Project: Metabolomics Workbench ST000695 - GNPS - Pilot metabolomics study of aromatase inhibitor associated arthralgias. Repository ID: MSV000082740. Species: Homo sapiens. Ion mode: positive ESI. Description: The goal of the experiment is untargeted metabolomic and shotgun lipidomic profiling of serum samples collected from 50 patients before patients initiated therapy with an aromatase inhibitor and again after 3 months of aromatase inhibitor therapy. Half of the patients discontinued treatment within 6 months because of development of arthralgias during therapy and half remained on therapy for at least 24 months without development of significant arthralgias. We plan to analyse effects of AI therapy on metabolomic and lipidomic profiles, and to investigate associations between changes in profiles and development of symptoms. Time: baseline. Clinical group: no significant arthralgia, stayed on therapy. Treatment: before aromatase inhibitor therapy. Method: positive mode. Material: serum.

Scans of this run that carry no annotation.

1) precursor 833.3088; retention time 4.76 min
m/z          height
184.0744     330
195.1155     194
195.1275     210
212.1406     51
213.1048     101
219.1713     103
219.1787     394
221.0791     207
355.0634     65
356.0673     262
417.1493     331
417.1606     426
592.2496     338
704.3809     999
760.4425     96
770.5017     675
789.2772     98
833.3069     602

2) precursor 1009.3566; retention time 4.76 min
m/z          height
116.9707     24
195.0349     641
329.0040     53
371.0519     838
371.0888     56
389.0630     999
621.3049     54
622.2905     73
622.3212     36
815.3024     42
815.3326     62
897.2089     429
949.2885     67
953.2753     180

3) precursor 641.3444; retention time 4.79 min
m/z          height
455.1283     29
456.1314     26
510.1870     24
511.1901     101
512.1923     142
567.2526     49
568.2548     140
623.3141     52
624.3181     999
641.3444     140

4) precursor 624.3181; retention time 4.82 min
m/z          height
223.0501     14
224.0546     19
225.0587     17
272.2081     14
279.1153     16
280.1193     21
281.1200     24
282.1192     12
336.1813     18
337.1816     21
338.1826     22
399.0698     11
400.0669     11
455.1288     39
456.1296     39
510.1872     30
511.1891     115
512.1916     182
567.2496     27
568.2539     133
622.3137     15
624.3170     999

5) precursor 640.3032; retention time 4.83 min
m/z          height
223.0517     30
224.0542     22
272.2088     24
279.1144     26
280.1178     32
335.1780     23
336.1797     39
337.1826     30
454.1251     51
455.1282     60
509.1827     28
510.1887     166
511.1913     279
566.2496     75
567.2535     273
622.3115     95
623.3137     999

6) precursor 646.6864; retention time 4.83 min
m/z          height
223.0474     79
224.0581     99
225.0570     79
271.2102     44
272.2176     44
273.2041     33
279.1167     88
280.1088     33
280.1296     66
281.1214     44
398.0602     26
453.1111     169
453.1328     84
454.1289     268
455.1246     183
455.1430     127
510.1761     60
510.1919     452
511.1915     999
623.2950     530
623.3174     615

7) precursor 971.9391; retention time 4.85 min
m/z          height
316.2178     20
350.3343     21
351.3525     40
453.1147     24
509.1850     100
565.2469     91
566.2419     60
621.3062     999
622.3066     418
623.3147     67
638.3325     167
639.3008     39
639.3349     29
639.3544     39
661.3899     29
683.2273     33
683.2432     30
684.2237     66
685.2000     30
685.2243     95
971.9473     103

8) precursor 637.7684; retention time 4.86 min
m/z          height
223.0521     48
271.2059     41
279.1150     57
335.1775     69
453.1233     101
509.1857     362
565.2476     261
621.3092     999

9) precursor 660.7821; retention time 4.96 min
m/z          height
195.0387     37
223.0499     40
335.1930     88
369.1749     72
369.2291     51
453.1180     137
509.1767     97
509.1951     60
565.2556     338
596.2134     98
600.4437     263
607.4745     40
619.4126     93
621.3056     387
621.3538     53
624.2424     121
625.4290     67
627.1606     242
643.3944     41
643.8134     41
652.2664     698
660.7822     999

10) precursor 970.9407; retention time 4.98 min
m/z          height
279.1175     21
350.3466     41
453.1174     29
509.1816     90
565.2421     131
621.3094     999
622.3190     29
638.3357     269
683.2300     302
776.5793     51
970.9465     139

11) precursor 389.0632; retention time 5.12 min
m/z          height
116.9683     280
134.9786     45
195.0361     999
371.0539     209
389.0645     72

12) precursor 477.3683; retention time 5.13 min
m/z          height
59.0627      570
59.0844      26
111.0449     18
116.9675     54
133.0854     48
195.0401     117
215.1430     61
279.1123     56
314.9768     15
335.1764     172
356.9675     47
361.0925     131
363.2966     191
371.1882     48
417.1563     196
442.3280     22
460.2899     184
460.3114     36
477.3691     999

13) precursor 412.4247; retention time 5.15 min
m/z          height
59.0627      999
87.0454      199
100.1183     50
117.0901     113
175.1333     81
203.1298     137
217.0169     92
218.0258     73
232.9832     199
250.9949     41
274.9430     168
293.0099     178
310.9765     117
311.0082     110
352.0487     49
354.3655     59
359.3738     44
367.2692     45
395.2638     611
395.3430     62
395.3815     376
412.4228     534

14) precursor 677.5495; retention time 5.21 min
m/z          height
184.0734     388
185.0766     126
186.0782     56
659.5398     14
677.5479     999

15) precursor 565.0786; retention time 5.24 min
m/z          height
116.9674     36
134.9792     21
195.0354     277
268.9458     28
311.0004     31
329.0058     152
371.0534     999
565.0815     110

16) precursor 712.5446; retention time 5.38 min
m/z          height
184.0730     459
500.4797     29
518.4924     33
540.4755     319
664.4651     430
665.4694     29
683.0115     37
701.5569     999
702.5688     28

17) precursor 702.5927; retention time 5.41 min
m/z          height
124.9996     25
184.0736     999
185.0760     185
684.5484     35

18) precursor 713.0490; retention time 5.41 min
m/z          height
59.0710      23
86.1034      85
184.0714     847
185.0759     21
185.0840     62
518.4927     208
519.4853     139
540.4723     350
540.4897     71
541.4570     71
541.4866     142
664.4680     817
665.4576     354
701.4988     40
701.5507     972
701.5814     242
702.5650     999
713.0459     346

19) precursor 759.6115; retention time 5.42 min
m/z          height
184.0732     306
701.5578     999

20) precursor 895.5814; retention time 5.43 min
m/z          height
184.0731     167
701.5579     999
895.5840     163

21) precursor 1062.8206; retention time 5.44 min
m/z          height
184.0762     93
321.2849     28
442.3506     43
625.5106     43
625.5298     163
664.4451     86
671.4908     27
672.4823     54
699.5470     27
701.5413     355
701.5630     549
711.4828     96
723.5399     999
724.5221     28
724.5706     42
725.5349     46
725.5601     93
725.5808     28
739.5093     56
801.5300     44
1004.6393    109
1062.8141    639

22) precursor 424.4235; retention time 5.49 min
m/z          height
59.0630      999
89.0630      52
101.0619     38
133.0853     79
149.0230     41
195.0389     26
230.2526     65
239.1477     331
364.1917     78
364.2568     43
407.1634     30
407.3275     104
407.3461     25
407.3571     46
424.4218     594

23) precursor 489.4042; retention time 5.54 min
m/z          height
59.0628      143
116.9677     11
133.0839     13
195.0320     31
195.0428     34
237.0829     78
328.2556     27
428.3480     23
431.3508     28
472.3215     24
489.3999     999

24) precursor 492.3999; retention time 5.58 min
m/z          height
59.0670      71
100.1111     62
109.1004     65
149.0241     57
165.0899     60
307.1046     285
363.1694     968
419.2419     333
429.3687     305
429.3843     193
447.3305     197
447.3548     279
457.3287     133
475.2966     999
475.3400     68
475.3631     101

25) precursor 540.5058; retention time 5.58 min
m/z          height
59.0615      209
89.0623      33
101.0616     17
133.0887     39
195.0412     206
522.2867     159
523.4113     199
540.4986     999

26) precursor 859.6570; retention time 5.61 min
m/z          height
59.0629      14
125.0010     9
184.0716     134
413.2712     29
469.3373     6
625.5246     12
711.5444     9
777.5142     21
777.5409     7
799.4160     8
799.4957     8
799.5272     40
801.6401     14
807.5249     8
841.6613     6
842.4497     8
842.4845     6
856.9100     19
859.6592     999

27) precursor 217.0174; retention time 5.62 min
m/z          height
55.0583      42
83.0491      32
91.0528      9
98.9754      106
101.0555     20
111.0448     100
115.9627     42
127.0737     6
133.9804     52
144.9574     6
155.0689     108
157.0225     12
157.9719     19
157.9778     28
158.0099     36
173.0800     116
175.9860     160
193.9993     14
199.0941     14
217.0212     999

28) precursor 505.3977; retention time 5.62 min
m/z          height
59.0626      553
444.9613     36
444.9940     36
505.3995     999

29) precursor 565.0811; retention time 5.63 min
m/z          height
116.9674     33
195.0356     280
310.9946     73
329.0061     198
371.0542     999
565.0792     121

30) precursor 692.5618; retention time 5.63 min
m/z          height
124.9976     12
184.0738     505
185.0772     133
186.0770     176
581.2195     26
588.3439     19
674.5658     72
692.5631     999
